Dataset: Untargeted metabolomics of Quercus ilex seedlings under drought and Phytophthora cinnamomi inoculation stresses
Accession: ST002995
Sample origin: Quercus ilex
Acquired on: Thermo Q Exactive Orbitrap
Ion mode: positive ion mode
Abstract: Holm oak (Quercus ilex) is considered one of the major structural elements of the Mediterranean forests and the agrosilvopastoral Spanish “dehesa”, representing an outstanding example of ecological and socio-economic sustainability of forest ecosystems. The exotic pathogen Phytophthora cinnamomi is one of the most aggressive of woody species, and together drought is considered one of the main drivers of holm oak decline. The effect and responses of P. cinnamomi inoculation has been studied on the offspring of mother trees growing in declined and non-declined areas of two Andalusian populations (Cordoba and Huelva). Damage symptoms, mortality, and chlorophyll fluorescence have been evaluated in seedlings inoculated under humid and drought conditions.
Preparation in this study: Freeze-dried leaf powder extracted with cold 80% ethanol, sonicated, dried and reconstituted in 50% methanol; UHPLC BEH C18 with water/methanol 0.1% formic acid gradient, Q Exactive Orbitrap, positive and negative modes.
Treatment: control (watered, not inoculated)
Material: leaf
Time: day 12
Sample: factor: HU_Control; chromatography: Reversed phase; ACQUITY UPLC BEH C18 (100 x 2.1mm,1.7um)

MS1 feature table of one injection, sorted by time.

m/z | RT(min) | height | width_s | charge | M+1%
167.9712 | 0.08 | 2.9e6 | 23 | - | -
196.0025 | 0.14 | 3.4e6 | 23 | - | -
134.9961 | 0.24 | 1.7e6 | 17 | - | -
127.0387 | 0.27 | 4.2e6 | 23 | - | -
118.0860 | 0.30 | 6.5e6 | 23 | - | -
120.9659 | 0.30 | 1.4e6 | 22 | - | -
161.9692 | 0.36 | 3.2e6 | 22 | - | -
113.9634 | 0.36 | 2.9e6 | 23 | - | -
159.9689 | 0.36 | 2.5e6 | 3 | - | -
116.9717 | 0.36 | 1.8e6 | 12 | - | -
118.9424 | 0.36 | 1.4e6 | 7 | - | -
141.9584 | 0.36 | 5.4e6 | 4 | 1 | 3
132.9581 | 0.36 | 5.3e6 | 4 | 1 | 3
150.9686 | 0.36 | 3.9e6 | 3 | - | -
184.9852 | 0.36 | 3.5e6 | 8 | 1 | 6
164.9842 | 0.36 | 2.4e6 | 3 | - | -
175.9848 | 0.36 | 2.3e6 | 17 | - | -
173.9845 | 0.36 | 1.6e6 | 4 | - | -
191.9716 | 0.37 | 5.4e6 | 3 | - | -
104.9631 | 0.37 | 4.6e6 | 23 | - | -
118.9787 | 0.37 | 2.2e6 | 23 | - | -
205.9874 | 0.37 | 1.7e6 | 3 | - | -
122.9736 | 0.37 | 1.6e6 | 23 | - | -
125.0387 | 0.38 | 1.2e7 | 1 | - | -
111.0230 | 0.38 | 1.0e7 | 1 | - | -
149.0023 | 0.38 | 1.1e7 | 2 | - | -
121.0074 | 0.38 | 5.7e6 | 2 | - | -
139.0179 | 0.38 | 4.3e6 | 2 | - | -
93.0125 | 0.38 | 2.7e6 | 3 | - | -
167.0127 | 0.38 | 2.1e6 | 2 | - | -
143.0342 | 0.38 | 1.7e6 | 1 | - | -
163.0179 | 0.38 | 1.4e6 | 2 | - | -
181.0284 | 0.38 | 1.4e6 | 2 | - | -
184.9693 | 0.39 | 1.2e7 | 1 | - | -
198.9849 | 0.39 | 1.1e7 | 1 | - | -
202.9799 | 0.39 | 4.1e6 | 1 | - | -
216.9954 | 0.39 | 3.6e6 | 1 | - | -
170.9900 | 0.39 | 2.9e6 | 1 | - | -
153.0330 | 0.39 | 2.6e6 | 4 | - | -
186.9672 | 0.39 | 2.3e6 | 1 | - | -
166.9587 | 0.39 | 1.9e6 | 1 | - | -
156.9744 | 0.39 | 1.8e6 | 1 | - | -
200.9825 | 0.39 | 1.6e6 | 1 | - | -
207.9853 | 0.39 | 1.6e6 | 1 | - | -
284.9703 | 0.39 | 3.5e6 | 2 | - | -
270.9546 | 0.39 | 2.7e6 | 2 | - | -
192.9771 | 0.39 | 2.0e6 | 3 | - | -
298.9861 | 0.39 | 1.5e6 | 2 | - | -
263.9410 | 0.39 | 1.4e6 | 3 | - | -
135.0385 | 0.40 | 1.1e7 | 1 | - | -
122.0809 | 0.40 | 2.0e6 | 3 | - | -
286.9678 | 0.40 | 1.6e6 | 3 | - | -
272.9521 | 0.40 | 2.6e6 | 3 | - | -
206.9927 | 0.40 | 2.4e6 | 3 | - | -
162.0427 | 0.40 | 1.9e6 | 3 | - | -
251.0096 | 0.40 | 1.6e6 | 2 | - | -
199.9404 | 0.40 | 1.3e6 | 2 | - | -
160.0452 | 0.41 | 1.1e7 | 3 | - | -
245.9412 | 0.41 | 7.9e6 | 2 | - | -
129.0030 | 0.41 | 7.4e6 | 3 | - | -
400.9382 | 0.41 | 6.7e6 | 2 | - | -
158.9720 | 0.41 | 5.7e6 | 3 | - | -
107.0369 | 0.41 | 4.7e6 | 3 | - | -
330.9304 | 0.41 | 3.9e6 | 3 | 1 | 29
183.9625 | 0.41 | 3.9e6 | 2 | - | -
173.0656 | 0.41 | 3.9e6 | 3 | - | -
402.9352 | 0.41 | 3.8e6 | 2 | 1 | 41
162.0298 | 0.41 | 3.5e6 | 3 | - | -
174.0608 | 0.41 | 3.4e6 | 3 | - | -
401.9392 | 0.41 | 3.3e6 | 2 | - | -
170.0295 | 0.41 | 3.1e6 | 3 | - | -
270.9449 | 0.41 | 2.9e6 | 2 | - | -
302.9711 | 0.41 | 2.6e6 | 3 | - | -
166.0611 | 0.41 | 2.5e6 | 3 | - | -
260.9939 | 0.41 | 2.1e6 | 2 | - | -
332.9636 | 0.41 | 1.8e6 | 2 | - | -
468.9133 | 0.41 | 1.8e6 | 2 | - | -
163.9508 | 0.41 | 1.6e6 | 2 | - | -
257.9768 | 0.41 | 1.5e6 | 2 | - | -
130.0040 | 0.41 | 1.4e6 | 3 | - | -
129.9789 | 0.41 | 1.4e6 | 2 | - | -
125.0475 | 0.41 | 1.4e6 | 2 | - | -
247.9389 | 0.41 | 1.3e6 | 2 | - | -
248.9764 | 0.41 | 1.2e7 | 2 | 1 | 13
100.0241 | 0.41 | 1.2e7 | 3 | - | -
124.0144 | 0.41 | 1.1e7 | 3 | 1 | 8
115.0238 | 0.41 | 7.1e6 | 2 | 1 | 14
159.0499 | 0.41 | 6.9e6 | 2 | 1 | 16
223.9886 | 0.41 | 6.9e6 | 2 | 1 | 18
70.9794 | 0.41 | 6.9e6 | 3 | - | -
115.9883 | 0.41 | 6.4e6 | 2 | 1 | 15
231.9256 | 0.41 | 6.2e6 | 2 | - | -
287.9588 | 0.41 | 5.0e6 | 3 | - | -
288.9553 | 0.41 | 4.9e6 | 2 | 1 | 27
109.0344 | 0.41 | 4.6e6 | 3 | - | -
184.9595 | 0.41 | 4.3e6 | 2 | - | -
92.0246 | 0.41 | 4.3e6 | 3 | - | -
106.9630 | 0.41 | 3.9e6 | 3 | - | -
172.9876 | 0.41 | 3.5e6 | 3 | - | -
144.9806 | 0.41 | 3.5e6 | 2 | - | -
239.9661 | 0.41 | 2.9e6 | 2 | - | -
416.9516 | 0.41 | 2.4e6 | 2 | - | -
99.9349 | 0.41 | 2.0e6 | 2 | - | -
124.0243 | 0.41 | 2.0e6 | 3 | - | -
119.6352 | 0.41 | 2.0e6 | 2 | - | -
118.4070 | 0.41 | 1.9e6 | 2 | - | -
138.9891 | 0.41 | 1.8e6 | 2 | - | -
284.9252 | 0.41 | 1.7e6 | 2 | - | -
499.9072 | 0.41 | 1.6e6 | 2 | - | -
385.9264 | 0.41 | 1.5e6 | 2 | - | -
261.0451 | 0.41 | 1.5e6 | 2 | - | -
204.9680 | 0.41 | 1.5e6 | 2 | - | -
83.0144 | 0.41 | 1.5e6 | 3 | - | -
118.4051 | 0.41 | 1.5e6 | 2 | - | -
109.0048 | 0.41 | 1.4e6 | 2 | - | -
75.0108 | 0.41 | 1.4e6 | 2 | - | -
175.0449 | 0.41 | 1.3e6 | 2 | - | -
117.9455 | 0.42 | 9.3e6 | 2 | - | -
166.0248 | 0.42 | 9.1e6 | 2 | 1 | 11
198.9396 | 0.42 | 8.7e6 | 2 | - | -
256.0148 | 0.42 | 8.4e6 | 2 | 1 | 26
268.9474 | 0.42 | 7.3e6 | 2 | - | -
73.0133 | 0.42 | 6.7e6 | 3 | - | -
236.9940 | 0.42 | 6.0e6 | 2 | - | -
82.0136 | 0.42 | 5.9e6 | 2 | - | -
152.0093 | 0.42 | 5.7e6 | 3 | 1 | 16
174.0244 | 0.42 | 3.9e6 | 3 | - | -
398.9051 | 0.42 | 3.7e6 | 2 | - | -
171.9913 | 0.42 | 3.7e6 | 2 | - | -
222.9784 | 0.42 | 3.5e6 | 2 | - | -
88.9524 | 0.42 | 3.5e6 | 2 | - | -
262.9919 | 0.42 | 3.4e6 | 2 | - | -
152.0358 | 0.42 | 2.9e6 | 2 | - | -
301.9748 | 0.42 | 2.9e6 | 2 | - | -
181.0015 | 0.42 | 2.7e6 | 3 | - | -
383.9287 | 0.42 | 2.5e6 | 2 | - | -
312.9199 | 0.42 | 2.3e6 | 2 | 1 | 34
98.9751 | 0.42 | 2.2e6 | 2 | - | -
113.0186 | 0.42 | 1.8e6 | 2 | - | -
240.9525 | 0.42 | 1.7e6 | 2 | - | -
258.9273 | 0.42 | 1.7e6 | 2 | - | -
316.9507 | 0.42 | 1.7e6 | 2 | - | -
155.0293 | 0.42 | 1.6e6 | 2 | - | -
254.9324 | 0.42 | 1.4e6 | 2 | - | -
112.9666 | 0.42 | 1.4e6 | 3 | - | -
205.0042 | 0.42 | 1.3e6 | 2 | - | -
176.9703 | 0.42 | 1.3e6 | 3 | - | -
328.8975 | 0.42 | 1.3e6 | 2 | - | -
152.0456 | 0.42 | 1.0e7 | 3 | 1 | 14
163.9872 | 0.42 | 7.8e6 | 3 | - | -
263.9518 | 0.42 | 6.9e6 | 2 | 1 | 13
300.9738 | 0.42 | 5.9e6 | 3 | - | -
135.9561 | 0.42 | 5.2e6 | 2 | - | -
249.9362 | 0.42 | 5.0e6 | 2 | 1 | 18
382.9276 | 0.42 | 4.8e6 | 2 | - | -
93.0214 | 0.42 | 4.5e6 | 3 | - | -
414.9537 | 0.42 | 4.0e6 | 2 | - | -
166.9861 | 0.42 | 3.8e6 | 2 | - | -
156.0502 | 0.42 | 3.6e6 | 2 | - | -
89.1071 | 0.42 | 3.6e6 | 2 | - | -
344.9462 | 0.42 | 3.2e6 | 2 | - | -
269.9481 | 0.42 | 3.1e6 | 2 | - | -
167.0581 | 0.42 | 3.0e6 | 3 | - | -
72.0806 | 0.42 | 2.9e6 | 2 | - | -
127.0342 | 0.42 | 2.8e6 | 3 | - | -
138.9913 | 0.42 | 2.8e6 | 3 | - | -
314.9529 | 0.42 | 2.7e6 | 2 | - | -
251.1597 | 0.42 | 2.7e6 | 2 | - | -
384.9249 | 0.42 | 2.6e6 | 2 | - | -
496.9079 | 0.42 | 2.6e6 | 2 | - | -
118.0347 | 0.42 | 2.4e6 | 3 | - | -
70.9976 | 0.42 | 2.4e6 | 2 | - | -
277.9676 | 0.42 | 2.4e6 | 2 | - | -
177.0066 | 0.42 | 2.2e6 | 3 | - | -
415.9551 | 0.42 | 2.1e6 | 2 | - | -
157.0146 | 0.42 | 2.0e6 | 2 | - | -
177.9665 | 0.42 | 1.9e6 | 2 | - | -
512.8858 | 0.42 | 1.9e6 | 2 | 1 | 49
116.0373 | 0.42 | 1.9e6 | 3 | - | -
328.9686 | 0.42 | 1.9e6 | 2 | - | -
188.0401 | 0.42 | 1.8e6 | 3 | - | -
77.0082 | 0.42 | 1.8e6 | 3 | - | -
498.9068 | 0.42 | 1.8e6 | 2 | - | -
304.9688 | 0.42 | 1.8e6 | 2 | - | -
497.9091 | 0.42 | 1.7e6 | 2 | - | -
108.9619 | 0.42 | 1.7e6 | 2 | - | -
124.9734 | 0.42 | 1.7e6 | 3 | - | -
399.9063 | 0.42 | 1.7e6 | 2 | - | -
400.9029 | 0.42 | 1.6e6 | 2 | - | -
254.9416 | 0.42 | 1.6e6 | 2 | - | -
426.9003 | 0.42 | 1.6e6 | 2 | - | -
193.0555 | 0.42 | 1.5e6 | 3 | - | -
247.9034 | 0.42 | 1.5e6 | 2 | - | -
302.9357 | 0.42 | 1.4e6 | 2 | - | -
470.9117 | 0.42 | 1.3e6 | 2 | - | -
410.9228 | 0.42 | 1.3e6 | 2 | - | -
177.0242 | 0.42 | 1.3e6 | 5 | - | -
240.9167 | 0.42 | 1.3e6 | 2 | - | -
469.9139 | 0.43 | 1.4e6 | 2 | - | -
346.9792 | 0.43 | 1.4e6 | 2 | - | -
199.1074 | 0.43 | 6.5e6 | 2 | - | -
268.9600 | 0.43 | 4.5e6 | 1 | - | -
284.9342 | 0.43 | 1.5e6 | 1 | - | -
304.8916 | 0.44 | 1.2e7 | 1 | - | -
288.9178 | 0.44 | 1.1e7 | 1 | - | -
320.8656 | 0.44 | 1.1e7 | 1 | - | -
204.9567 | 0.44 | 8.0e6 | 2 | - | -
236.9042 | 0.44 | 6.9e6 | 1 | - | -
272.9439 | 0.44 | 5.1e6 | 2 | - | -
220.9301 | 0.44 | 4.2e6 | 1 | - | -
154.9798 | 0.44 | 2.8e6 | 1 | - | -
218.0422 | 0.44 | 2.6e6 | 1 | - | -
290.9155 | 0.44 | 2.4e6 | 1 | - | -
228.9088 | 0.44 | 1.6e6 | 1 | - | -
266.1593 | 0.44 | 1.1e7 | 3 | 1 | 11
226.9511 | 0.44 | 1.0e7 | 1 | - | -
174.9377 | 0.44 | 8.7e6 | 1 | - | -
158.9637 | 0.44 | 6.1e6 | 1 | - | -
372.8791 | 0.44 | 4.9e6 | 1 | - | -
440.8665 | 0.44 | 4.4e6 | 1 | - | -
356.9051 | 0.44 | 4.0e6 | 1 | - | -
456.8405 | 0.44 | 3.6e6 | 1 | - | -
287.0135 | 0.45 | 8.3e6 | 1 | - | -
267.0556 | 0.45 | 3.9e6 | 1 | - | -
185.0417 | 0.45 | 1.7e6 | 3 | - | -
112.8954 | 0.45 | 1.0e7 | 1 | - | -
225.0341 | 0.45 | 8.8e6 | 1 | - | -
271.0395 | 0.45 | 7.7e6 | 1 | - | -
180.9035 | 0.45 | 2.9e6 | 1 | - | -
158.9216 | 0.45 | 2.6e6 | 1 | - | -
196.8776 | 0.45 | 1.9e6 | 1 | - | -
265.0225 | 0.45 | 1.6e6 | 1 | - | -
174.8955 | 0.45 | 1.5e6 | 1 | - | -
397.1184 | 0.46 | 5.2e6 | 1 | - | -
155.0424 | 0.46 | 4.7e6 | 1 | - | -
169.0579 | 0.46 | 3.7e6 | 1 | - | -
103.6066 | 0.46 | 2.2e6 | 2 | - | -
275.0877 | 0.46 | 1.7e6 | 2 | - | -
185.0322 | 0.46 | 1.6e6 | 1 | - | -
122.0809 | 0.46 | 9.6e6 | 2 | - | -
221.0416 | 0.46 | 6.8e6 | 2 | - | -
106.0496 | 0.46 | 6.5e6 | 3 | - | -
189.0940 | 0.46 | 6.1e6 | 2 | - | -
293.0839 | 0.46 | 4.7e6 | 2 | - | -
189.1342 | 0.46 | 4.7e6 | 2 | - | -
156.0764 | 0.46 | 4.2e6 | 2 | - | -
282.0866 | 0.46 | 3.1e6 | 2 | - | -
282.0779 | 0.46 | 2.8e6 | 1 | - | -
309.0576 | 0.46 | 2.4e6 | 1 | - | -
321.1284 | 0.46 | 2.4e6 | 2 | - | -
170.0418 | 0.46 | 2.4e6 | 1 | - | -
164.1278 | 0.46 | 1.5e6 | 2 | - | -
398.0497 | 0.46 | 1.3e6 | 1 | - | -
189.0365 | 0.47 | 1.1e7 | 2 | - | -
213.0964 | 0.47 | 4.9e6 | 3 | - | -
254.1229 | 0.47 | 4.7e6 | 2 | - | -
197.1016 | 0.47 | 4.4e6 | 2 | - | -
258.1444 | 0.47 | 4.1e6 | 1 | - | -
152.0914 | 0.47 | 2.9e6 | 2 | - | -
116.0339 | 0.47 | 2.8e6 | 3 | - | -
235.0209 | 0.47 | 2.4e6 | 1 | - | -
159.0760 | 0.47 | 2.0e6 | 2 | - | -
319.1000 | 0.47 | 1.8e6 | 3 | - | -
543.1310 | 0.47 | 1.7e6 | 2 | - | -
86.0598 | 0.47 | 1.6e6 | 1 | - | -
235.0782 | 0.47 | 1.3e6 | 1 | - | -
132.0652 | 0.47 | 8.5e6 | 4 | - | -
261.0575 | 0.47 | 8.2e6 | 2 | - | -
270.1177 | 0.47 | 7.8e6 | 2 | - | -
81.0333 | 0.47 | 6.2e6 | 3 | - | -
291.1067 | 0.47 | 6.1e6 | 1 | - | -
289.0915 | 0.47 | 5.8e6 | 2 | - | -
439.1411 | 0.47 | 5.2e6 | 1 | - | -
344.1544 | 0.47 | 4.9e6 | 2 | - | -
217.0889 | 0.47 | 4.5e6 | 2 | - | -
309.1286 | 0.47 | 4.0e6 | 2 | - | -
527.1572 | 0.47 | 3.6e6 | 2 | - | -
345.1384 | 0.47 | 3.5e6 | 1 | - | -
228.1073 | 0.47 | 3.2e6 | 2 | - | -
342.1388 | 0.47 | 3.2e6 | 1 | - | -
304.1497 | 0.47 | 3.2e6 | 1 | - | -
250.1643 | 0.47 | 3.2e6 | 1 | - | -
275.1231 | 0.47 | 3.0e6 | 2 | - | -
125.0594 | 0.47 | 3.0e6 | 4 | - | -
266.1228 | 0.47 | 3.0e6 | 2 | - | -
343.1228 | 0.47 | 2.7e6 | 2 | - | -
225.0154 | 0.47 | 2.7e6 | 2 | - | -
70.0367 | 0.47 | 2.6e6 | 2 | - | -
258.1091 | 0.47 | 2.5e6 | 2 | - | -
289.1022 | 0.47 | 2.4e6 | 1 | - | -
91.0387 | 0.47 | 2.4e6 | 7 | - | -
273.0962 | 0.47 | 2.4e6 | 1 | - | -
73.0646 | 0.47 | 2.3e6 | 181 | - | -
300.1284 | 0.47 | 2.2e6 | 8 | - | -
460.1653 | 0.47 | 2.0e6 | 1 | - | -
425.1043 | 0.47 | 1.9e6 | 1 | - | -
309.1175 | 0.47 | 1.9e6 | 2 | - | -
413.1258 | 0.47 | 1.7e6 | 1 | - | -
414.0446 | 0.47 | 1.6e6 | 1 | - | -
310.1126 | 0.48 | 1.2e7 | 2 | - | -
164.0914 | 0.48 | 1.1e7 | 2 | - | -
153.0754 | 0.48 | 1.0e7 | 2 | - | -
192.0862 | 0.48 | 1.0e7 | 3 | - | -
87.0438 | 0.48 | 9.9e6 | 4 | - | -
166.0529 | 0.48 | 9.5e6 | 2 | - | -
360.1492 | 0.48 | 8.9e6 | 2 | - | -
183.0859 | 0.48 | 7.8e6 | 2 | - | -
202.0706 | 0.48 | 7.3e6 | 4 | 1 | 17
223.0807 | 0.48 | 6.9e6 | 2 | - | -
73.0282 | 0.48 | 6.8e6 | 2 | - | -
84.0441 | 0.48 | 6.6e6 | 2 | - | -
286.1127 | 0.48 | 6.2e6 | 2 | - | -
252.1072 | 0.48 | 5.7e6 | 2 | - | -
335.0941 | 0.48 | 5.6e6 | 1 | - | -
149.0441 | 0.48 | 5.4e6 | 5 | - | -
103.0387 | 0.48 | 4.7e6 | 5 | - | -
257.1125 | 0.48 | 4.3e6 | 1 | - | -
169.0491 | 0.48 | 4.0e6 | 3 | - | -
225.1076 | 0.48 | 3.8e6 | 1 | - | -
295.1131 | 0.48 | 3.5e6 | 2 | - | -
185.0444 | 0.48 | 3.3e6 | 1 | - | -
179.0546 | 0.48 | 2.9e6 | 4 | - | -
264.1072 | 0.48 | 2.9e6 | 2 | - | -
234.0966 | 0.48 | 2.8e6 | 3 | - | -
273.0635 | 0.48 | 2.5e6 | 2 | - | -
194.1019 | 0.48 | 2.5e6 | 2 | - | -
74.0598 | 0.48 | 2.4e6 | 3 | - | -
245.0629 | 0.48 | 2.2e6 | 3 | - | -
167.0335 | 0.48 | 2.1e6 | 2 | - | -
296.1335 | 0.48 | 2.0e6 | 2 | - | -
208.0812 | 0.48 | 1.9e6 | 2 | - | -
275.0946 | 0.48 | 1.8e6 | 3 | - | -
259.0809 | 0.48 | 1.8e6 | 2 | - | -
221.1126 | 0.48 | 1.8e6 | 2 | - | -
88.0390 | 0.48 | 1.8e6 | 3 | - | -
474.1807 | 0.48 | 1.7e6 | 1 | - | -
432.1704 | 0.48 | 1.7e6 | 1 | - | -
247.0806 | 0.48 | 1.3e6 | 1 | - | -
115.0387 | 0.49 | 1.2e7 | 4 | - | -
255.0970 | 0.49 | 1.1e7 | 1 | 1 | 14
176.0913 | 0.49 | 1.1e7 | 2 | - | -
264.0708 | 0.49 | 8.3e6 | 2 | - | -
113.0706 | 0.49 | 8.3e6 | 2 | - | -
191.1022 | 0.49 | 8.1e6 | 2 | - | -
113.0230 | 0.49 | 7.2e6 | 5 | - | -
123.0550 | 0.49 | 7.1e6 | 1 | - | -
124.0390 | 0.49 | 7.1e6 | 2 | - | -
93.0544 | 0.49 | 6.1e6 | 1 | - | -
199.0782 | 0.49 | 5.8e6 | 2 | - | -
159.0284 | 0.49 | 5.8e6 | 2 | - | -
377.1046 | 0.49 | 5.5e6 | 1 | - | -
141.0179 | 0.49 | 4.7e6 | 3 | - | -
105.0544 | 0.49 | 4.1e6 | 2 | - | -
132.0758 | 0.49 | 4.1e6 | 1 | - | -
368.1545 | 0.49 | 3.9e6 | 3 | - | -
123.0649 | 0.49 | 3.7e6 | 1 | - | -
217.0814 | 0.49 | 3.3e6 | 2 | - | -
355.1230 | 0.49 | 3.2e6 | 2 | - | -
322.1412 | 0.49 | 3.0e6 | 1 | - | -
250.0916 | 0.49 | 3.0e6 | 2 | - | -
268.1022 | 0.49 | 2.9e6 | 3 | - | -
272.1123 | 0.49 | 2.7e6 | 2 | - | -
178.0707 | 0.49 | 2.4e6 | 4 | - | -
190.0706 | 0.49 | 2.2e6 | 4 | - | -
285.0634 | 0.49 | 2.2e6 | 2 | - | -
75.0438 | 0.49 | 2.0e6 | 3 | - | -
280.1022 | 0.49 | 1.8e6 | 2 | - | -
322.1497 | 0.49 | 1.7e6 | 3 | - | -
123.0437 | 0.49 | 1.6e6 | 5 | - | -
235.0919 | 0.49 | 1.5e6 | 2 | - | -
222.0967 | 0.49 | 1.1e7 | 3 | 1 | 8
357.1384 | 0.49 | 1.1e7 | 2 | - | -
229.0814 | 0.49 | 1.0e7 | 2 | - | -
159.0627 | 0.49 | 7.2e6 | 7 | - | -
287.0794 | 0.49 | 7.2e6 | 2 | - | -
253.1025 | 0.49 | 6.9e6 | 3 | - | -
186.0757 | 0.49 | 4.9e6 | 3 | - | -
114.0911 | 0.49 | 4.8e6 | 2 | - | -
302.1342 | 0.49 | 4.7e6 | 2 | - | -
174.0393 | 0.49 | 4.1e6 | 3 | - | -
90.0911 | 0.49 | 3.9e6 | 2 | - | -
70.0649 | 0.49 | 3.9e6 | 1 | - | -
189.0726 | 0.49 | 3.8e6 | 2 | - | -
161.0916 | 0.49 | 3.6e6 | 1 | - | -
176.1025 | 0.49 | 3.4e6 | 3 | - | -
144.0652 | 0.49 | 3.4e6 | 3 | - | -
232.1176 | 0.49 | 2.8e6 | 2 | - | -
189.0501 | 0.49 | 2.6e6 | 3 | - | -
287.1233 | 0.49 | 2.6e6 | 2 | - | -
110.0598 | 0.49 | 2.5e6 | 2 | - | -
213.0421 | 0.49 | 2.2e6 | 1 | - | -
125.0707 | 0.49 | 2.0e6 | 2 | - | -
87.0074 | 0.49 | 1.9e6 | 3 | - | -
168.0652 | 0.49 | 1.9e6 | 3 | - | -
372.1494 | 0.49 | 1.7e6 | 4 | - | -
315.1181 | 0.49 | 1.5e6 | 1 | - | -
208.1174 | 0.49 | 1.4e6 | 2 | - | -
197.0918 | 0.49 | 1.3e6 | 2 | - | -
241.1541 | 0.50 | 1.2e7 | 2 | 1 | 14
256.0810 | 0.50 | 1.1e7 | 2 | 1 | 14
